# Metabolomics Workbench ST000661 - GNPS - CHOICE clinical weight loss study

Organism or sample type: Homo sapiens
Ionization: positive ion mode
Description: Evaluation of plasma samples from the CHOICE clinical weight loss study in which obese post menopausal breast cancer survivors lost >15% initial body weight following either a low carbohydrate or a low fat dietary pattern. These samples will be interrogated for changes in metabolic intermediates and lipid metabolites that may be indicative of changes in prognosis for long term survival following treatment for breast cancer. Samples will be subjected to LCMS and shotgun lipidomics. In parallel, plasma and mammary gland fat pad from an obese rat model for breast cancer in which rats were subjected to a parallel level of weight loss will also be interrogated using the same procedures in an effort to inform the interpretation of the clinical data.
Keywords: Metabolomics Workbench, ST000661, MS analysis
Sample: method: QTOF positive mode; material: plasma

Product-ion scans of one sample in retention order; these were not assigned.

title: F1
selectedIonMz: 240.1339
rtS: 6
|| mass/charge || Height ||
|| 84.0824 || 4 ||
|| 85.0410 || 31 ||
|| 98.9761 || 7 ||
|| 105.0358 || 2 ||
|| 116.9686 || 7 ||
|| 127.0871 || 66 ||
|| 138.9675 || 2 ||
|| 157.9721 || 4 ||
|| 158.0124 || 11 ||
|| 164.0776 || 4 ||
|| 180.9798 || 3 ||
|| 181.0636 || 3 ||
|| 195.0349 || 10 ||
|| 198.0899 || 9 ||
|| 198.1236 || 5 ||
|| 199.0458 || 4 ||
|| 223.1157 || 3 ||
|| 240.1340 || 100 ||
//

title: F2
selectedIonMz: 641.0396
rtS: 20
|| mass/charge || Height ||
|| 324.9213 || 8 ||
|| 354.6848 || 16 ||
|| 411.0341 || 72 ||
|| 429.0464 || 6 ||
|| 580.8251 || 8 ||
|| 587.0483 || 82 ||
|| 597.2301 || 3 ||
|| 603.0581 || 10 ||
|| 605.0583 || 100 ||
|| 605.1025 || 26 ||
|| 641.0419 || 34 ||
//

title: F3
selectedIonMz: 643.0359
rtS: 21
|| mass/charge || Height ||
|| 352.6904 || 39 ||
|| 473.5422 || 15 ||
|| 541.8503 || 64 ||
|| 582.8171 || 100 ||
|| 599.1708 || 34 ||
|| 625.0117 || 60 ||
|| 625.3120 || 69 ||
//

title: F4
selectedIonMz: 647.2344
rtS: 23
|| mass/charge || Height ||
|| 136.9401 || 39 ||
|| 138.9383 || 28 ||
|| 218.9438 || 29 ||
|| 220.9397 || 32 ||
|| 284.9717 || 31 ||
|| 292.8734 || 27 ||
|| 300.9461 || 58 ||
|| 302.9442 || 60 ||
|| 318.9181 || 55 ||
|| 450.9759 || 27 ||
|| 464.9556 || 41 ||
|| 466.9494 || 70 ||
|| 482.9254 || 57 ||
|| 548.9239 || 25 ||
|| 548.9550 || 60 ||
|| 564.9235 || 39 ||
|| 629.2250 || 44 ||
|| 647.2328 || 100 ||
//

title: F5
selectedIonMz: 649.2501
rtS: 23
|| mass/charge || Height ||
|| 112.8967 || 9 ||
|| 206.9832 || 17 ||
|| 222.9871 || 7 ||
|| 294.8783 || 19 ||
|| 299.1385 || 26 ||
|| 308.8496 || 13 ||
|| 386.9521 || 11 ||
|| 386.9915 || 18 ||
|| 452.9422 || 10 ||
|| 484.9296 || 24 ||
|| 513.2058 || 14 ||
|| 531.2198 || 11 ||
|| 550.9166 || 9 ||
|| 550.9371 || 12 ||
|| 551.1329 || 8 ||
|| 588.9425 || 10 ||
|| 631.2166 || 26 ||
|| 649.2449 || 100 ||
//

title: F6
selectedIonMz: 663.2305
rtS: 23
|| mass/charge || Height ||
|| 136.9411 || 46 ||
|| 138.9385 || 36 ||
|| 218.9437 || 50 ||
|| 220.9402 || 42 ||
|| 300.9464 || 75 ||
|| 302.9436 || 57 ||
|| 316.9208 || 42 ||
|| 318.9205 || 70 ||
|| 400.9251 || 50 ||
|| 464.9561 || 31 ||
|| 466.9459 || 36 ||
|| 480.9239 || 37 ||
|| 482.9295 || 100 ||
|| 498.8978 || 59 ||
|| 562.9288 || 39 ||
|| 564.7723 || 28 ||
|| 564.9234 || 100 ||
|| 580.9066 || 63 ||
//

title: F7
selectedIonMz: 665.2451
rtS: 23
|| mass/charge || Height ||
|| 138.9390 || 31 ||
|| 315.1348 || 41 ||
|| 318.9178 || 16 ||
|| 333.1044 || 31 ||
|| 387.1104 || 20 ||
|| 443.1398 || 39 ||
|| 468.7791 || 14 ||
|| 482.9338 || 18 ||
|| 529.2059 || 36 ||
|| 547.2117 || 19 ||
|| 566.7643 || 29 ||
|| 566.9120 || 15 ||
|| 566.9995 || 15 ||
|| 567.1062 || 18 ||
|| 587.2169 || 54 ||
|| 629.2287 || 33 ||
|| 647.2386 || 32 ||
|| 665.2448 || 100 ||
//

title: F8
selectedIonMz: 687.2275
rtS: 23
|| mass/charge || Height ||
|| 136.9414 || 17 ||
|| 138.9401 || 16 ||
|| 234.9178 || 21 ||
|| 292.8725 || 16 ||
|| 294.8730 || 53 ||
|| 308.8519 || 25 ||
|| 310.8457 || 49 ||
|| 316.9288 || 17 ||
|| 392.8536 || 16 ||
|| 392.9083 || 20 ||
|| 483.1384 || 23 ||
|| 488.8278 || 20 ||
|| 490.8236 || 69 ||
|| 490.8906 || 20 ||
|| 588.8032 || 66 ||
|| 588.9083 || 52 ||
|| 669.2213 || 29 ||
|| 687.2229 || 100 ||
//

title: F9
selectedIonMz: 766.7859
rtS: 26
|| mass/charge || Height ||
|| 136.9436 || 28 ||
|| 176.8750 || 53 ||
|| 178.8734 || 36 ||
|| 234.9204 || 27 ||
|| 276.9132 || 19 ||
|| 292.8761 || 47 ||
|| 308.8468 || 41 ||
|| 332.8938 || 44 ||
|| 472.8009 || 51 ||
|| 472.8522 || 76 ||
|| 488.8317 || 50 ||
|| 570.7807 || 39 ||
|| 570.8351 || 100 ||
|| 570.9000 || 20 ||
|| 586.8136 || 37 ||
|| 594.8900 || 23 ||
|| 668.7681 || 52 ||
|| 668.8008 || 42 ||
//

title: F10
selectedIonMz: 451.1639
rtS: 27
|| mass/charge || Height ||
|| 136.9357 || 4 ||
|| 147.0202 || 4 ||
|| 165.0290 || 4 ||
|| 175.0127 || 9 ||
|| 254.9304 || 4 ||
|| 270.9482 || 100 ||
|| 331.1301 || 31 ||
|| 352.8876 || 18 ||
|| 352.9505 || 67 ||
|| 353.0599 || 6 ||
|| 368.9271 || 7 ||
|| 377.0901 || 9 ||
|| 387.1937 || 17 ||
|| 390.9877 || 11 ||
|| 395.0961 || 22 ||
|| 395.1181 || 6 ||
|| 433.1605 || 12 ||
|| 451.1635 || 77 ||
//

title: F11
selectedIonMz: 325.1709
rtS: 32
|| mass/charge || Height ||
|| 109.0463 || 13 ||
|| 116.0502 || 5 ||
|| 144.0443 || 2 ||
|| 166.0660 || 4 ||
|| 220.0658 || 1 ||
|| 221.0639 || 3 ||
|| 227.0720 || 2 ||
|| 234.0716 || 9 ||
|| 235.0904 || 3 ||
|| 238.0663 || 1 ||
|| 246.0684 || 2 ||
|| 246.0745 || 2 ||
|| 247.0783 || 5 ||
|| 260.0900 || 2 ||
|| 262.1048 || 23 ||
|| 280.1169 || 2 ||
|| 307.1602 || 3 ||
|| 325.1727 || 100 ||
//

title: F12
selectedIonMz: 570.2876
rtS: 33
|| mass/charge || Height ||
|| 116.9686 || 14 ||
|| 134.9790 || 3 ||
|| 195.0361 || 100 ||
|| 376.2594 || 3 ||
|| 570.2887 || 67 ||
//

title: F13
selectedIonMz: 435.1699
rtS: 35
|| mass/charge || Height ||
|| 59.0661 || 3 ||
|| 60.0654 || 2 ||
|| 82.9923 || 4 ||
|| 83.0493 || 2 ||
|| 117.0120 || 9 ||
|| 129.0131 || 3 ||
|| 135.0224 || 2 ||
|| 147.0214 || 10 ||
|| 159.0208 || 5 ||
|| 165.0322 || 21 ||
|| 183.0420 || 33 ||
|| 198.9922 || 2 ||
|| 229.0026 || 70 ||
|| 361.0973 || 2 ||
|| 376.2613 || 29 ||
|| 379.1083 || 13 ||
|| 417.1604 || 3 ||
|| 435.1706 || 100 ||
//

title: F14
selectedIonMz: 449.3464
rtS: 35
|| mass/charge || Height ||
|| 74.0989 || 18 ||
|| 116.9669 || 2 ||
|| 165.0336 || 2 ||
|| 195.0363 || 8 ||
|| 337.0204 || 24 ||
|| 376.2615 || 41 ||
|| 393.0887 || 10 ||
|| 431.3121 || 6 ||
|| 449.3509 || 100 ||
//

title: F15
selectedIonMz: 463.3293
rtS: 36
|| mass/charge || Height ||
|| 88.0779 || 4 ||
|| 195.0346 || 8 ||
|| 302.1825 || 6 ||
|| 376.2589 || 91 ||
|| 377.2654 || 3 ||
|| 421.9174 || 5 ||
|| 421.9300 || 3 ||
|| 445.0029 || 18 ||
|| 463.3253 || 100 ||
//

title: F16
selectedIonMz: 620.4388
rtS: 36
|| mass/charge || Height ||
|| 142.1238 || 4 ||
|| 245.1845 || 100 ||
|| 308.0892 || 2 ||
|| 352.0773 || 4 ||
|| 376.2559 || 3 ||
|| 426.1438 || 2 ||
|| 426.1744 || 7 ||
|| 560.2318 || 3 ||
|| 560.3220 || 3 ||
|| 602.4410 || 4 ||
|| 620.4390 || 65 ||
//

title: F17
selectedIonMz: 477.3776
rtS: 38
|| mass/charge || Height ||
|| 101.0715 || 3 ||
|| 102.0929 || 7 ||
|| 102.1295 || 29 ||
|| 151.0811 || 3 ||
|| 195.0379 || 7 ||
|| 376.2572 || 41 ||
|| 376.2899 || 4 ||
|| 377.2606 || 5 ||
|| 378.2661 || 6 ||
|| 417.2214 || 3 ||
|| 433.3322 || 4 ||
|| 459.3024 || 3 ||
|| 459.3538 || 6 ||
|| 477.3782 || 100 ||
//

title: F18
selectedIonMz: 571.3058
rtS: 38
|| mass/charge || Height ||
|| 116.9688 || 16 ||
|| 117.9736 || 3 ||
|| 134.9792 || 3 ||
|| 195.0365 || 100 ||
|| 196.0395 || 32 ||
|| 377.2643 || 4 ||
//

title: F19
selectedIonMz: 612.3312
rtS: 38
|| mass/charge || Height ||
|| 116.9684 || 5 ||
|| 134.9797 || 5 ||
|| 195.0357 || 44 ||
|| 195.0579 || 4 ||
|| 219.1788 || 4 ||
|| 237.0829 || 100 ||
|| 299.1100 || 2 ||
|| 376.2475 || 5 ||
|| 377.2688 || 3 ||
|| 551.9749 || 3 ||
|| 612.3308 || 29 ||
//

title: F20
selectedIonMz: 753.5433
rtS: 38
|| mass/charge || Height ||
|| 376.2603 || 60 ||
|| 377.2643 || 100 ||
|| 378.2671 || 57 ||
//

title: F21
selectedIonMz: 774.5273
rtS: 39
|| mass/charge || Height ||
|| 376.2598 || 5 ||
|| 377.2646 || 4 ||
|| 398.2423 || 100 ||
|| 399.2454 || 96 ||
//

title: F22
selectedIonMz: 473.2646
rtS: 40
|| mass/charge || Height ||
|| 59.0640 || 30 ||
|| 116.9712 || 3 ||
|| 195.0373 || 11 ||
|| 237.0819 || 2 ||
|| 253.0247 || 2 ||
|| 266.9494 || 4 ||
|| 279.0907 || 4 ||
|| 279.2107 || 1 ||
|| 374.9924 || 2 ||
|| 390.9796 || 3 ||
|| 412.8789 || 1 ||
|| 413.0420 || 2 ||
|| 413.0966 || 3 ||
|| 413.2158 || 1 ||
|| 415.1981 || 1 ||
|| 432.1803 || 2 ||
|| 455.3452 || 1 ||
|| 473.2648 || 100 ||
//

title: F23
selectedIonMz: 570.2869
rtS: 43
|| mass/charge || Height ||
|| 116.9683 || 13 ||
|| 134.9784 || 2 ||
|| 195.0361 || 100 ||
|| 376.2600 || 2 ||
|| 570.2880 || 73 ||
//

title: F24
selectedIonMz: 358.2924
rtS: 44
|| mass/charge || Height ||
|| 60.0828 || 3 ||
|| 85.0306 || 11 ||
|| 85.0539 || 2 ||
|| 85.0754 || 1 ||
|| 144.1034 || 2 ||
|| 145.1108 || 1 ||
|| 149.1513 || 1 ||
|| 154.9311 || 1 ||
|| 197.1849 || 2 ||
|| 255.1592 || 1 ||
|| 256.9652 || 29 ||
|| 256.9900 || 3 ||
|| 297.9900 || 3 ||
|| 299.2220 || 10 ||
|| 305.2495 || 3 ||
|| 323.2630 || 3 ||
|| 341.0983 || 4 ||
|| 358.2961 || 100 ||
//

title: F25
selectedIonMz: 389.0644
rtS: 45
|| mass/charge || Height ||
|| 116.9688 || 36 ||
|| 134.9794 || 6 ||
|| 152.9890 || 3 ||
|| 195.0363 || 100 ||
|| 371.0555 || 16 ||
|| 389.0649 || 4 ||
//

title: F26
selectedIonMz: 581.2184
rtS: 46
|| mass/charge || Height ||
|| 116.9686 || 12 ||
|| 134.9797 || 3 ||
|| 195.0361 || 100 ||
|| 581.2242 || 58 ||
//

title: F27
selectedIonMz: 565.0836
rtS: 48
|| mass/charge || Height ||
|| 116.9681 || 4 ||
|| 195.0362 || 28 ||
|| 268.9515 || 3 ||
|| 310.9972 || 6 ||
|| 329.0076 || 15 ||
|| 353.0406 || 2 ||
|| 371.0540 || 100 ||
|| 509.2146 || 3 ||
|| 565.0832 || 8 ||
//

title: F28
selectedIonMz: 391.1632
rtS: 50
|| mass/charge || Height ||
|| 116.9680 || 23 ||
|| 117.9742 || 4 ||
|| 149.0267 || 17 ||
|| 159.0161 || 2 ||
|| 179.0508 || 3 ||
|| 195.0370 || 37 ||
|| 195.0469 || 9 ||
|| 196.0381 || 16 ||
|| 197.0389 || 21 ||
|| 207.0424 || 8 ||
|| 232.9917 || 7 ||
|| 269.0436 || 2 ||
|| 270.9233 || 2 ||
|| 331.0464 || 25 ||
|| 331.0701 || 11 ||
|| 355.0125 || 2 ||
|| 373.0646 || 22 ||
|| 391.1671 || 100 ||
//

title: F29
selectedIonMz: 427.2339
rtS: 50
|| mass/charge || Height ||
|| 59.0644 || 61 ||
|| 217.0183 || 2 ||
|| 232.9896 || 34 ||
|| 339.0666 || 10 ||
|| 427.2343 || 100 ||
//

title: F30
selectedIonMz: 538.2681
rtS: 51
|| mass/charge || Height ||
|| 175.0156 || 4 ||
|| 181.0306 || 2 ||
|| 283.0459 || 4 ||
|| 331.1329 || 41 ||
|| 377.0810 || 4 ||
|| 377.1089 || 2 ||
|| 387.1932 || 11 ||
|| 395.1029 || 20 ||
|| 395.1268 || 5 ||
|| 433.1566 || 21 ||
|| 435.1781 || 5 ||
|| 451.1681 || 100 ||
|| 478.1890 || 5 ||
|| 493.2115 || 55 ||
|| 493.2337 || 5 ||
|| 538.2669 || 95 ||
//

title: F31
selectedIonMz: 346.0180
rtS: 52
|| mass/charge || Height ||
|| 99.0966 || 3 ||
|| 115.1241 || 6 ||
|| 124.9752 || 3 ||
|| 142.9751 || 2 ||
|| 168.0093 || 5 ||
|| 172.9862 || 3 ||
|| 172.9963 || 3 ||
|| 196.0414 || 10 ||
|| 198.0204 || 3 ||
|| 212.0380 || 6 ||
|| 214.0501 || 9 ||
|| 242.0133 || 5 ||
|| 256.0261 || 4 ||
|| 258.0371 || 6 ||
|| 258.0542 || 2 ||
|| 284.0205 || 12 ||
|| 302.0301 || 25 ||
|| 346.0212 || 100 ||
//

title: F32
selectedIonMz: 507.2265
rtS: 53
|| mass/charge || Height ||
|| 117.0103 || 3 ||
|| 135.0222 || 4 ||
|| 147.0176 || 2 ||
|| 175.0102 || 4 ||
|| 195.0342 || 8 ||
|| 321.0371 || 2 ||
|| 331.1328 || 24 ||
|| 339.0432 || 5 ||
|| 377.0904 || 9 ||
|| 384.9635 || 5 ||
|| 387.1909 || 7 ||
|| 395.1014 || 40 ||
|| 395.1219 || 5 ||
|| 433.1551 || 12 ||
|| 451.1646 || 100 ||
//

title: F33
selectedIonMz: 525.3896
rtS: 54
|| mass/charge || Height ||
|| 331.1308 || 4 ||
|| 332.1332 || 11 ||
|| 377.0914 || 3 ||
|| 378.0935 || 4 ||
|| 387.1934 || 4 ||
|| 388.1980 || 8 ||
|| 395.1040 || 10 ||
|| 396.1053 || 11 ||
|| 433.1567 || 3 ||
|| 434.1597 || 9 ||
|| 451.1644 || 22 ||
|| 452.1689 || 100 ||
|| 508.2324 || 9 ||
//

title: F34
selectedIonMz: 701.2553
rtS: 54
|| mass/charge || Height ||
|| 116.9683 || 5 ||
|| 134.9788 || 1 ||
|| 195.0359 || 60 ||
|| 451.1654 || 8 ||
|| 645.1953 || 14 ||
|| 701.2556 || 100 ||
//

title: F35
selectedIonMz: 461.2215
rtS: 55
|| mass/charge || Height ||
|| 116.9675 || 4 ||
|| 147.1091 || 2 ||
|| 165.0323 || 11 ||
|| 195.0336 || 4 ||
|| 241.0530 || 1 ||
|| 241.0684 || 1 ||
|| 297.1284 || 4 ||
|| 353.1866 || 23 ||
|| 401.1708 || 1 ||
|| 401.2175 || 1 ||
|| 405.1559 || 7 ||
|| 461.2220 || 100 ||
//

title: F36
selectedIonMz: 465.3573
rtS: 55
|| mass/charge || Height ||
|| 59.0643 || 35 ||
|| 135.1141 || 3 ||
|| 175.0134 || 8 ||
|| 195.0349 || 3 ||
|| 195.0451 || 7 ||
|| 293.0380 || 32 ||
|| 349.0978 || 98 ||
|| 387.3225 || 4 ||
|| 401.3426 || 4 ||
|| 405.1591 || 100 ||
|| 405.1888 || 3 ||
|| 411.3243 || 18 ||
|| 419.3679 || 4 ||
|| 429.3315 || 23 ||
|| 429.3624 || 5 ||
|| 447.3470 || 41 ||
|| 448.2102 || 22 ||
|| 465.3587 || 51 ||
//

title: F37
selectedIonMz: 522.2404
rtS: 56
|| mass/charge || Height ||
|| 260.9935 || 5 ||
|| 337.0233 || 11 ||
|| 393.0861 || 48 ||
|| 449.1501 || 100 ||
|| 505.2223 || 7 ||
|| 522.2349 || 15 ||
//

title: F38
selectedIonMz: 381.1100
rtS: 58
|| mass/charge || Height ||
|| 116.9650 || 8 ||
|| 195.0364 || 100 ||
|| 239.1287 || 44 ||
|| 239.1418 || 8 ||
|| 299.1538 || 18 ||
//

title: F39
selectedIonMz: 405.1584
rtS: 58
|| mass/charge || Height ||
|| 57.0752 || 3 ||
|| 116.9704 || 6 ||
|| 152.9908 || 3 ||
|| 175.0138 || 24 ||
|| 193.0175 || 2 ||
|| 195.0345 || 13 ||
|| 227.0437 || 3 ||
|| 231.0744 || 3 ||
|| 293.0353 || 22 ||
|| 349.0961 || 100 ||
|| 387.0385 || 4 ||
|| 405.1628 || 48 ||
//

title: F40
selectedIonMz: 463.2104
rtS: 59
|| mass/charge || Height ||
|| 59.0634 || 100 ||
|| 59.0743 || 57 ||
//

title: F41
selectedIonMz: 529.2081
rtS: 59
|| mass/charge || Height ||
|| 409.1733 || 16 ||
|| 473.1461 || 100 ||
|| 529.2086 || 43 ||
//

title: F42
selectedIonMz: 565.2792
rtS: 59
|| mass/charge || Height ||
|| 59.0639 || 4 ||
|| 116.9688 || 7 ||
|| 195.0361 || 31 ||
|| 252.9519 || 3 ||
|| 268.9488 || 4 ||
|| 295.0060 || 2 ||
|| 310.9922 || 4 ||
|| 329.0081 || 14 ||
|| 353.0430 || 3 ||
|| 371.0544 || 100 ||
|| 509.2176 || 8 ||
|| 565.2805 || 50 ||
//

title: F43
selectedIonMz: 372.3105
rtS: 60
|| mass/charge || Height ||
|| 59.0615 || 1 ||
|| 60.0842 || 2 ||
|| 85.0308 || 17 ||
|| 116.9673 || 4 ||
|| 117.9692 || 1 ||
|| 175.0154 || 3 ||
|| 195.0366 || 3 ||
|| 196.0406 || 9 ||
|| 211.2108 || 2 ||
|| 313.2408 || 10 ||
|| 316.1377 || 6 ||
|| 330.0105 || 1 ||
|| 330.0374 || 2 ||
|| 372.3135 || 100 ||
//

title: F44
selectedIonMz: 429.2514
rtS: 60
|| mass/charge || Height ||
|| 59.0628 || 24 ||
|| 59.0689 || 15 ||
|| 59.0870 || 10 ||
|| 116.9702 || 7 ||
|| 195.0332 || 5 ||
|| 195.0451 || 25 ||
|| 235.0664 || 44 ||
|| 369.1815 || 4 ||
|| 371.0533 || 61 ||
|| 429.2536 || 100 ||
//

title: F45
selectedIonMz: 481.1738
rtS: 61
|| mass/charge || Height ||
|| 112.9990 || 2 ||
|| 165.0316 || 6 ||
|| 175.0135 || 3 ||
|| 181.0283 || 3 ||
|| 195.0403 || 23 ||
|| 227.0485 || 3 ||
|| 283.1132 || 3 ||
|| 313.1203 || 8 ||
|| 313.1511 || 4 ||
|| 331.1318 || 2 ||
|| 369.0517 || 7 ||
|| 369.1841 || 3 ||
|| 425.1150 || 61 ||
|| 481.1753 || 100 ||
//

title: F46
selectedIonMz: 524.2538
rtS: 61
|| mass/charge || Height ||
|| 117.0128 || 2 ||
|| 175.0174 || 2 ||
|| 331.1321 || 20 ||
|| 339.0399 || 4 ||
|| 377.0905 || 6 ||
|| 387.1954 || 8 ||
|| 395.1024 || 34 ||
|| 433.1534 || 7 ||
|| 451.1645 || 100 ||
|| 507.2255 || 5 ||
|| 524.2516 || 12 ||
//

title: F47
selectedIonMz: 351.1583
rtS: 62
|| mass/charge || Height ||
|| 133.0268 || 6 ||
|| 193.0645 || 84 ||
|| 195.0342 || 2 ||
|| 203.0882 || 5 ||
|| 221.0949 || 20 ||
|| 231.0802 || 11 ||
|| 233.0574 || 22 ||
|| 233.0834 || 4 ||
|| 259.0757 || 13 ||
|| 277.0908 || 100 ||
|| 295.0984 || 3 ||
//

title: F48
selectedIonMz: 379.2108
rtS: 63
|| mass/charge || Height ||
|| 71.0913 || 4 ||
|| 101.0648 || 2 ||
|| 113.1320 || 5 ||
|| 148.8954 || 12 ||
|| 149.0233 || 100 ||
|| 149.0366 || 20 ||
|| 154.9355 || 9 ||
|| 214.9560 || 40 ||
|| 249.0798 || 8 ||
|| 249.0998 || 8 ||
|| 256.9993 || 12 ||
|| 258.9807 || 16 ||
|| 261.1486 || 8 ||
|| 319.2751 || 9 ||
//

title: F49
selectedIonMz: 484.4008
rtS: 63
|| mass/charge || Height ||
|| 95.0837 || 4 ||
|| 205.1605 || 10 ||
|| 261.2238 || 5 ||
|| 263.2443 || 7 ||
|| 273.2243 || 7 ||
|| 273.2592 || 7 ||
|| 305.2583 || 7 ||
|| 371.3355 || 5 ||
|| 385.3501 || 11 ||
|| 403.3604 || 61 ||
|| 403.3725 || 9 ||
|| 413.3401 || 32 ||
|| 431.3533 || 100 ||
|| 449.3671 || 69 ||
|| 449.3846 || 12 ||
|| 449.4353 || 9 ||
|| 467.3654 || 66 ||
|| 467.4008 || 5 ||
//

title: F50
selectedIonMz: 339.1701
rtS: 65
|| mass/charge || Height ||
|| 98.9758 || 8 ||
|| 128.0660 || 5 ||
|| 129.0755 || 12 ||
|| 149.1297 || 10 ||
|| 158.9961 || 8 ||
|| 159.0062 || 8 ||
|| 197.9827 || 6 ||
|| 214.9555 || 9 ||
|| 219.0162 || 25 ||
|| 227.0472 || 56 ||
|| 256.9634 || 100 ||
|| 279.0199 || 7 ||
|| 279.1578 || 11 ||
|| 283.1095 || 97 ||
|| 339.1719 || 37 ||
//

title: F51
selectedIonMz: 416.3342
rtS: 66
|| mass/charge || Height ||
|| 71.0884 || 1 ||
|| 85.0289 || 1 ||
|| 85.0344 || 4 ||
|| 304.0883 || 7 ||
|| 304.1981 || 14 ||
|| 416.3380 || 100 ||
//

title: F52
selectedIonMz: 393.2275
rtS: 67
|| mass/charge || Height ||
|| 57.0746 || 2 ||
|| 149.0235 || 34 ||
|| 167.0325 || 4 ||
|| 195.0359 || 7 ||
|| 219.1109 || 2 ||
|| 275.1920 || 3 ||
|| 279.1635 || 3 ||
|| 292.2043 || 5 ||
|| 293.1834 || 3 ||
|| 302.1811 || 3 ||
|| 357.2778 || 3 ||
|| 374.9457 || 2 ||
|| 375.0746 || 3 ||
|| 376.2598 || 100 ||
|| 393.2319 || 3 ||
//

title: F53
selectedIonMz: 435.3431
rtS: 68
|| mass/charge || Height ||
|| 59.0688 || 12 ||
|| 84.0857 || 24 ||
|| 116.9687 || 42 ||
|| 165.0306 || 40 ||
|| 183.0385 || 8 ||
|| 195.0367 || 100 ||
|| 229.0016 || 63 ||
|| 314.9878 || 66 ||
|| 352.1664 || 60 ||
|| 352.2012 || 35 ||
|| 374.9431 || 42 ||
|| 375.1739 || 18 ||
|| 376.2587 || 36 ||
|| 377.1204 || 12 ||
|| 377.2533 || 18 ||
|| 394.1920 || 25 ||
|| 417.3296 || 38 ||
|| 435.3409 || 78 ||
//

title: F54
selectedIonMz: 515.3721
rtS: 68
|| mass/charge || Height ||
|| 195.0364 || 9 ||
|| 217.0164 || 23 ||
|| 237.0876 || 11 ||
|| 256.9655 || 2 ||
|| 301.1454 || 8 ||
|| 320.1655 || 4 ||
|| 321.2370 || 12 ||
|| 321.2594 || 4 ||
|| 456.2882 || 2 ||
|| 515.3745 || 100 ||
//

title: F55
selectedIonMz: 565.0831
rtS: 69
|| mass/charge || Height ||
|| 116.9687 || 4 ||
|| 195.0358 || 27 ||
|| 268.9496 || 3 ||
|| 310.9969 || 5 ||
|| 329.0060 || 14 ||
|| 353.0416 || 2 ||
|| 371.0536 || 100 ||
|| 565.0820 || 8 ||
//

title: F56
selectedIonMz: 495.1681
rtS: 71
|| mass/charge || Height ||
|| 104.1075 || 20 ||
|| 125.0051 || 8 ||
|| 184.0703 || 72 ||
|| 185.0740 || 39 ||
|| 195.0342 || 10 ||
|| 217.0162 || 100 ||
|| 300.9334 || 19 ||
|| 301.1402 || 50 ||
|| 374.9454 || 49 ||
|| 477.3048 || 16 ||
|| 477.3279 || 24 ||
//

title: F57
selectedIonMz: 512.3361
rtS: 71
|| mass/charge || Height ||
|| 104.1075 || 4 ||
|| 184.0733 || 21 ||
|| 184.0909 || 4 ||
|| 185.0946 || 1 ||
|| 411.1317 || 4 ||
|| 494.3286 || 19 ||
|| 512.3387 || 100 ||
//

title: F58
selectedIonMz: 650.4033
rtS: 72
|| mass/charge || Height ||
|| 184.0754 || 36 ||
|| 300.1460 || 9 ||
|| 456.2712 || 14 ||
|| 456.2958 || 5 ||
|| 456.3089 || 11 ||
|| 547.1441 || 4 ||
|| 570.4714 || 24 ||
|| 590.2245 || 4 ||
|| 590.3187 || 20 ||
|| 632.1748 || 13 ||
|| 650.4094 || 100 ||
//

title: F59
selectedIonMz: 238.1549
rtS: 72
|| mass/charge || Height ||
|| 88.9369 || 7 ||
|| 112.0558 || 8 ||
|| 114.9540 || 4 ||
|| 116.9672 || 100 ||
|| 117.9700 || 38 ||
|| 127.0693 || 4 ||
|| 134.9788 || 25 ||
|| 152.9897 || 5 ||
|| 195.0365 || 50 ||
|| 196.0461 || 36 ||
|| 196.0550 || 15 ||
|| 196.1093 || 26 ||
|| 196.1406 || 44 ||
|| 238.1551 || 85 ||
//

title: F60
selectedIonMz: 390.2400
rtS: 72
|| mass/charge || Height ||
|| 57.0736 || 4 ||
|| 116.9683 || 56 ||
|| 117.9722 || 17 ||
|| 134.9776 || 8 ||
|| 135.9824 || 2 ||
|| 152.9890 || 3 ||
|| 195.0350 || 100 ||
|| 196.0397 || 92 ||
|| 306.1799 || 14 ||
|| 330.0119 || 3 ||
|| 372.0573 || 50 ||
|| 390.2390 || 45 ||
//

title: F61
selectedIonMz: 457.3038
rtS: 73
|| mass/charge || Height ||
|| 59.0686 || 100 ||
|| 337.2013 || 80 ||
//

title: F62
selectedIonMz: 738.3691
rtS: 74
|| mass/charge || Height ||
|| 184.0715 || 16 ||
|| 526.3187 || 3 ||
|| 526.3461 || 3 ||
|| 544.3378 || 100 ||
|| 678.2692 || 2 ||
|| 738.3707 || 13 ||
//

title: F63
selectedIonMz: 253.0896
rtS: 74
|| mass/charge || Height ||
|| 59.0640 || 39 ||
|| 88.9379 || 3 ||
|| 114.9518 || 3 ||
|| 116.9682 || 78 ||
|| 134.9796 || 6 ||
|| 152.9905 || 3 ||
|| 195.0352 || 100 ||
|| 253.0894 || 8 ||
//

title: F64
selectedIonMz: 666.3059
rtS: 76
|| mass/charge || Height ||
|| 104.1059 || 3 ||
|| 184.0703 || 2 ||
|| 319.1919 || 2 ||
|| 367.1911 || 22 ||
|| 503.1739 || 8 ||
|| 503.2126 || 4 ||
|| 547.2280 || 4 ||
|| 550.2538 || 19 ||
|| 606.2752 || 36 ||
|| 606.3046 || 9 ||
|| 666.3080 || 100 ||
//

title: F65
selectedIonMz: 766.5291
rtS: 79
|| mass/charge || Height ||
|| 184.0731 || 23 ||
|| 291.2337 || 2 ||
|| 572.3342 || 100 ||
|| 749.5066 || 10 ||
|| 766.5313 || 85 ||
//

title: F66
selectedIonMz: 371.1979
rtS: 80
|| mass/charge || Height ||
|| 73.0471 || 2 ||
|| 83.0514 || 3 ||
|| 116.9686 || 18 ||
|| 147.1190 || 3 ||
|| 159.0207 || 27 ||
|| 184.8492 || 2 ||
|| 195.0371 || 25 ||
|| 211.0516 || 4 ||
|| 215.0857 || 10 ||
|| 250.9714 || 2 ||
|| 266.9952 || 2 ||
|| 267.0052 || 2 ||
|| 268.9519 || 2 ||
|| 310.9968 || 4 ||
|| 329.0077 || 6 ||
|| 353.0426 || 6 ||
|| 355.0754 || 4 ||
|| 371.2001 || 100 ||
//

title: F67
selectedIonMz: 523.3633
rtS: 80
|| mass/charge || Height ||
|| 86.0967 || 10 ||
|| 87.1029 || 5 ||
|| 104.1090 || 37 ||
|| 105.1099 || 13 ||
|| 125.0016 || 9 ||
|| 127.0032 || 5 ||
|| 184.0739 || 100 ||
|| 185.0756 || 63 ||
|| 185.1044 || 4 ||
|| 186.0776 || 85 ||
|| 187.0814 || 17 ||
|| 259.1162 || 6 ||
|| 446.2701 || 10 ||
|| 505.3371 || 65 ||
|| 506.2505 || 5 ||
|| 521.6786 || 7 ||
|| 521.7028 || 11 ||
//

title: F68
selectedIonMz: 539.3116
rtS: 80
|| mass/charge || Height ||
|| 86.1003 || 3 ||
|| 104.1074 || 12 ||
|| 184.0732 || 4 ||
|| 240.0981 || 2 ||
|| 286.9348 || 4 ||
|| 319.1931 || 5 ||
|| 337.2788 || 4 ||
|| 371.0516 || 1 ||
|| 371.1766 || 2 ||
|| 443.1906 || 3 ||
|| 455.1876 || 17 ||
|| 473.2048 || 2 ||
|| 499.2074 || 6 ||
|| 502.2556 || 11 ||
|| 502.3304 || 16 ||
|| 509.7787 || 1 ||
|| 539.3131 || 100 ||
//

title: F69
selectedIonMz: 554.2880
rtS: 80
|| mass/charge || Height ||
|| 79.0568 || 3 ||
|| 81.0785 || 3 ||
|| 104.1085 || 2 ||
|| 105.0755 || 3 ||
|| 125.0024 || 3 ||
|| 131.0868 || 3 ||
|| 145.1038 || 3 ||
|| 184.0736 || 18 ||
|| 293.2255 || 3 ||
|| 367.1964 || 3 ||
|| 413.2681 || 100 ||
|| 413.3029 || 4 ||
|| 503.1873 || 16 ||
|| 507.2556 || 3 ||
|| 544.3411 || 14 ||
|| 552.5862 || 3 ||
|| 554.2875 || 94 ||
//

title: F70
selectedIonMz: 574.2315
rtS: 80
|| mass/charge || Height ||
|| 83.0503 || 2 ||
|| 135.0193 || 3 ||
|| 147.0774 || 2 ||
|| 165.0237 || 2 ||
|| 176.0104 || 17 ||
|| 184.0703 || 4 ||
|| 204.0426 || 13 ||
|| 211.0503 || 3 ||
|| 222.0482 || 2 ||
|| 222.0598 || 2 ||
|| 274.0911 || 4 ||
|| 304.0911 || 3 ||
|| 323.1763 || 1 ||
|| 338.0620 || 1 ||
|| 353.1875 || 2 ||
|| 368.0635 || 23 ||
|| 556.2148 || 2 ||
|| 574.2316 || 100 ||
//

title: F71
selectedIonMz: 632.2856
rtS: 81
|| mass/charge || Height ||
|| 59.0664 || 12 ||
|| 184.0849 || 3 ||
|| 574.3145 || 7 ||
|| 632.2837 || 100 ||
//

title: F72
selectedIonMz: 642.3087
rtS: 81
|| mass/charge || Height ||
|| 104.1092 || 3 ||
|| 162.9451 || 1 ||
|| 192.9626 || 1 ||
|| 296.0560 || 2 ||
|| 343.1977 || 15 ||
|| 463.2011 || 3 ||
|| 479.1817 || 7 ||
|| 479.1991 || 2 ||
|| 523.2053 || 1 ||
|| 523.2360 || 1 ||
|| 526.2660 || 12 ||
|| 582.2856 || 32 ||
|| 609.0172 || 1 ||
|| 642.3048 || 100 ||
//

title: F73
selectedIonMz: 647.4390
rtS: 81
|| mass/charge || Height ||
|| 86.0993 || 1 ||
|| 104.1090 || 24 ||
|| 217.0214 || 4 ||
|| 319.2047 || 3 ||
|| 483.2425 || 1 ||
|| 502.2611 || 5 ||
|| 550.3055 || 4 ||
|| 551.3086 || 2 ||
|| 629.2630 || 2 ||
|| 629.2873 || 6 ||
|| 630.2832 || 3 ||
|| 645.4186 || 2 ||
|| 647.4402 || 100 ||
//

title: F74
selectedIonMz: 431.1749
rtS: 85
|| mass/charge || Height ||
|| 57.0741 || 1 ||
|| 116.9690 || 6 ||
|| 147.0220 || 1 ||
|| 147.1183 || 3 ||
|| 159.0791 || 1 ||
|| 195.0358 || 20 ||
|| 215.1434 || 3 ||
|| 223.0528 || 9 ||
|| 237.0835 || 28 ||
|| 243.0185 || 4 ||
|| 271.2053 || 4 ||
|| 279.1149 || 6 ||
|| 281.1329 || 1 ||
|| 297.1281 || 2 ||
|| 319.0490 || 6 ||
|| 335.1811 || 4 ||
|| 375.1148 || 17 ||
|| 431.1760 || 100 ||
//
